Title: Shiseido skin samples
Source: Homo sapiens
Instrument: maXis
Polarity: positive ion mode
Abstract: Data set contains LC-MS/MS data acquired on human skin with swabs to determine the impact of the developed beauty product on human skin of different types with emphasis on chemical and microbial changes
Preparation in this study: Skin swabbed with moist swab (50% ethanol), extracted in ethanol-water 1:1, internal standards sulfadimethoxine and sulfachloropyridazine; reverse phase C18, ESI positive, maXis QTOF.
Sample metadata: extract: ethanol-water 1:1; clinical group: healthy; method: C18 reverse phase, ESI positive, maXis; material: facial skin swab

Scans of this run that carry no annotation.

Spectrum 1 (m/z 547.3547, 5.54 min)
117.089 ... 45
131.107 ... 99
133.088 ... 67
145.085 ... 43
161.115 ... 81
175.114 ... 45
177.110 ... 100
189.099 ... 57
191.125 ... 53
199.093 ... 45
205.138 ... 41
251.176 ... 45
266.861 ... 42
404.795 ... 42
463.983 ... 53
493.801 ... 45
523.310 ... 62
525.309 ... 42

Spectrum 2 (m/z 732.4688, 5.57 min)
86.030 ... 9
103.074 ... 11
117.095 ... 20
131.068 ... 8
163.113 ... 9
175.125 ... 8
250.129 ... 8
267.167 ... 8
321.230 ... 9
397.212 ... 8
470.750 ... 9
521.238 ... 7
538.329 ... 9
558.370 ... 7
583.774 ... 10
730.000 ... 27
730.445 ... 12
732.460 ... 100

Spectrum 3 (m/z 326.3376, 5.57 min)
101.096 ... 10
142.938 ... 6
145.052 ... 3
254.243 ... 7
256.876 ... 5
262.885 ... 15
268.898 ... 13
272.881 ... 2
282.279 ... 10
283.179 ... 9
308.908 ... 15
308.942 ... 9
309.796 ... 11
324.270 ... 12
326.341 ... 100

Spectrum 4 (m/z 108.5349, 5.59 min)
81.930 ... 5
83.367 ... 4
97.515 ... 33
97.612 ... 9
98.512 ... 100
99.533 ... 40
106.522 ... 49
106.545 ... 44

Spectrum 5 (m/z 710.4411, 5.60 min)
103.076 ... 22
117.091 ... 9
131.138 ... 7
147.103 ... 6
155.108 ... 7
161.115 ... 7
169.103 ... 6
177.111 ... 7
209.138 ... 7
237.186 ... 6
547.273 ... 7
630.391 ... 7
630.421 ... 6
706.728 ... 7
706.989 ... 8
707.963 ... 26
708.463 ... 11
710.439 ... 100

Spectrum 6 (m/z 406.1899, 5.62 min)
189.016 ... 5
213.180 ... 5
214.006 ... 6
262.995 ... 6
271.190 ... 7
285.100 ... 5
314.865 ... 6
343.010 ... 5
365.283 ... 6
370.721 ... 5
370.892 ... 8
384.688 ... 6
388.181 ... 19
389.190 ... 5
390.848 ... 6
395.443 ... 7
404.288 ... 5
406.191 ... 100

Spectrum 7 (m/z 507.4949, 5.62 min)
89.059 ... 30
224.094 ... 40
253.019 ... 33
265.113 ... 28
290.136 ... 28
305.165 ... 43
329.886 ... 29
333.165 ... 33
342.171 ... 29
432.303 ... 32
446.393 ... 29
453.971 ... 30
460.785 ... 30
498.491 ... 28
502.789 ... 28
505.312 ... 100
505.820 ... 78
507.493 ... 50

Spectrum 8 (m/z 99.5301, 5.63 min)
79.016 ... 100
80.032 ... 60
80.994 ... 72
88.021 ... 71

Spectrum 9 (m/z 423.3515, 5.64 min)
175.130 ... 6
218.935 ... 7
245.865 ... 7
320.293 ... 100
320.812 ... 6
321.296 ... 30
329.820 ... 7
352.140 ... 6
360.908 ... 6
362.853 ... 10
368.871 ... 7
370.887 ... 6
387.146 ... 6
388.179 ... 18
405.158 ... 11
406.190 ... 48
406.224 ... 11
407.197 ... 16

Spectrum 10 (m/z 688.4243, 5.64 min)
99.078 ... 8
103.071 ... 8
117.097 ... 8
169.092 ... 9
175.130 ... 9
209.122 ... 9
275.120 ... 8
304.114 ... 9
311.801 ... 8
348.180 ... 8
410.833 ... 8
529.174 ... 8
536.429 ... 8
551.545 ... 14
685.930 ... 12
686.437 ... 13
686.464 ... 13
688.429 ... 100

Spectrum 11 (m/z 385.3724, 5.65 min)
121.102 ... 19
161.030 ... 16
170.994 ... 13
204.140 ... 10
238.252 ... 15
269.914 ... 11
274.847 ... 11
289.108 ... 15
299.116 ... 13
299.896 ... 18
310.902 ... 17
312.284 ... 100
315.322 ... 12
322.305 ... 21
368.874 ... 22
383.276 ... 12
383.305 ... 15
385.371 ... 32

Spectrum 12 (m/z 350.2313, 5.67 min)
90.978 ... 20
140.039 ... 100
141.030 ... 18
201.061 ... 13
214.177 ... 18
260.919 ... 23
263.937 ... 22
268.256 ... 15
295.288 ... 15
302.890 ... 12
307.165 ... 21
311.891 ... 8
321.168 ... 18
322.877 ... 18
328.916 ... 17
339.904 ... 24
340.156 ... 19
350.233 ... 41

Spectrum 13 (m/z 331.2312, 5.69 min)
149.080 ... 32
200.078 ... 25
219.214 ... 28
225.066 ... 34
260.894 ... 21
271.202 ... 100
273.763 ... 18
275.118 ... 8
291.917 ... 18
312.903 ... 22
313.192 ... 30
321.717 ... 22
329.172 ... 24

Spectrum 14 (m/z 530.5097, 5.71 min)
83.050 ... 40
137.137 ... 58
143.085 ... 54
178.058 ... 51
191.121 ... 41
296.135 ... 43
388.122 ... 44
404.485 ... 49
424.272 ... 41
438.444 ... 54
455.533 ... 59
471.979 ... 48
507.496 ... 100
515.019 ... 45
526.375 ... 43
527.982 ... 42
528.048 ... 70
528.632 ... 45

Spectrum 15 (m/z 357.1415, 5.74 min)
95.083 ... 11
183.030 ... 16
213.117 ... 6
237.886 ... 13
248.136 ... 13
254.872 ... 15
282.280 ... 45
284.280 ... 13
288.923 ... 14
293.163 ... 11
315.176 ... 9
338.888 ... 9
340.278 ... 14
347.004 ... 12
355.220 ... 12
355.272 ... 24
355.368 ... 45
357.145 ... 100

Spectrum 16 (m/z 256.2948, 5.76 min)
133.084 ... 10
137.126 ... 4
165.063 ... 6
200.980 ... 8
204.080 ... 9
219.211 ... 11
220.936 ... 10
256.298 ... 100

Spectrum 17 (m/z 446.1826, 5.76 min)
142.089 ... 22
173.011 ... 21
201.083 ... 23
338.881 ... 21
344.069 ... 35
349.167 ... 25
387.159 ... 31
405.160 ... 70
419.280 ... 21
421.126 ... 31
423.172 ... 100
425.160 ... 34
426.140 ... 22
426.166 ... 25
428.178 ... 51
429.177 ... 52
444.142 ... 22
446.185 ... 53

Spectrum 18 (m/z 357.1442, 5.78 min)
174.978 ... 6
189.107 ... 12
282.276 ... 26
290.894 ... 9
292.876 ... 10
308.921 ... 13
310.303 ... 8
313.236 ... 9
321.125 ... 8
322.150 ... 9
323.239 ... 11
332.197 ... 9
332.308 ... 7
341.239 ... 8
355.139 ... 9
355.198 ... 12
355.367 ... 38
357.149 ... 100

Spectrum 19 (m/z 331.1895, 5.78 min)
91.055 ... 23
159.012 ... 57
173.986 ... 14
182.034 ... 31
195.041 ... 16
207.123 ... 15
212.987 ... 18
219.018 ... 25
225.045 ... 18
234.997 ... 14
250.068 ... 15
253.080 ... 16
253.211 ... 26
276.887 ... 18
295.178 ... 18
313.179 ... 100
314.199 ... 25
315.181 ... 22

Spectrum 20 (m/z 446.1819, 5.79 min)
188.129 ... 26
213.081 ... 34
262.934 ... 35
291.189 ... 30
299.142 ... 26
325.071 ... 30
350.901 ... 43
352.130 ... 36
364.067 ... 25
387.149 ... 47
405.165 ... 56
405.333 ... 30
406.153 ... 25
411.176 ... 24
423.171 ... 100
426.141 ... 30
428.172 ... 37
444.151 ... 89

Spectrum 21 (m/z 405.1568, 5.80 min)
233.128 ... 8
258.996 ... 11
261.179 ... 10
273.183 ... 6
274.016 ... 7
277.007 ... 17
303.161 ... 8
333.996 ... 7
350.863 ... 8
351.130 ... 26
352.128 ... 7
357.251 ... 6
369.146 ... 10
370.143 ... 13
385.165 ... 15
387.149 ... 10
397.324 ... 7
405.160 ... 100

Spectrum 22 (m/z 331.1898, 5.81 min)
91.056 ... 10
136.092 ... 15
140.981 ... 11
145.102 ... 15
221.193 ... 12
240.114 ... 13
253.211 ... 59
266.906 ... 13
291.201 ... 12
310.209 ... 13
312.326 ... 14
313.186 ... 55
313.235 ... 10
313.329 ... 13
313.874 ... 14
314.186 ... 21
320.873 ... 11
331.191 ... 100

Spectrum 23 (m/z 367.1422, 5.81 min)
184.943 ... 15
259.158 ... 10
261.167 ... 14
261.216 ... 11
279.184 ... 13
279.887 ... 11
287.184 ... 12
304.187 ... 8
321.120 ... 13
323.202 ... 15
347.298 ... 11
349.072 ... 14
349.147 ... 13
350.139 ... 9
358.688 ... 12
365.118 ... 10
365.352 ... 21
367.146 ... 100

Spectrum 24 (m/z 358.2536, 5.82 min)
84.044 ... 5
102.055 ... 20
130.049 ... 68
131.053 ... 5
148.060 ... 100
149.063 ... 4
211.204 ... 5
296.292 ... 35
297.297 ... 7
340.247 ... 4
358.257 ... 54

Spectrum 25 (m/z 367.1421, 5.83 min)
223.135 ... 23
225.160 ... 30
241.070 ... 24
261.166 ... 43
266.272 ... 24
273.105 ... 23
279.189 ... 42
287.186 ... 39
305.192 ... 56
311.336 ... 23
320.293 ... 36
349.124 ... 23
351.215 ... 29
359.895 ... 26
365.272 ... 23
365.346 ... 28
365.395 ... 22
367.146 ... 100

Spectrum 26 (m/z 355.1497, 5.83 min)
102.055 ... 9
111.117 ... 4
130.049 ... 45
148.060 ... 91
199.043 ... 5
211.205 ... 22
282.274 ... 4
296.257 ... 5
296.294 ... 100
308.295 ... 3
331.212 ... 6
340.250 ... 7
352.208 ... 5

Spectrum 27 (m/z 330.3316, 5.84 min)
171.006 ... 7
202.110 ... 9
237.221 ... 5
241.087 ... 9
248.934 ... 11
253.211 ... 22
274.891 ... 9
275.124 ... 8
277.008 ... 8
294.910 ... 8
296.287 ... 11
312.938 ... 11
313.212 ... 11
314.181 ... 4
322.148 ... 7
323.722 ... 6
328.221 ... 7
330.335 ... 100

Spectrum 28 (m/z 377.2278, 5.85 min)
95.085 ... 39
130.050 ... 17
148.062 ... 26
152.030 ... 21
266.178 ... 15
272.130 ... 12
292.191 ... 18
302.200 ... 35
310.205 ... 13
317.184 ... 12
328.214 ... 23
334.200 ... 53
352.216 ... 100
353.228 ... 28
357.143 ... 12
370.227 ... 76
371.226 ... 30
377.232 ... 80

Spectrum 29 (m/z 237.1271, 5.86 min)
96.077 ... 18
116.985 ... 24
135.965 ... 10
158.017 ... 21
170.957 ... 22
176.022 ... 14
186.006 ... 10
189.084 ... 18
204.017 ... 62
205.016 ... 20
211.200 ... 35
217.096 ... 13
219.051 ... 16
219.140 ... 11
222.027 ... 100

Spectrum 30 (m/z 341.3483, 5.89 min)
294.275 ... 4
296.294 ... 41
297.299 ... 10
341.352 ... 100
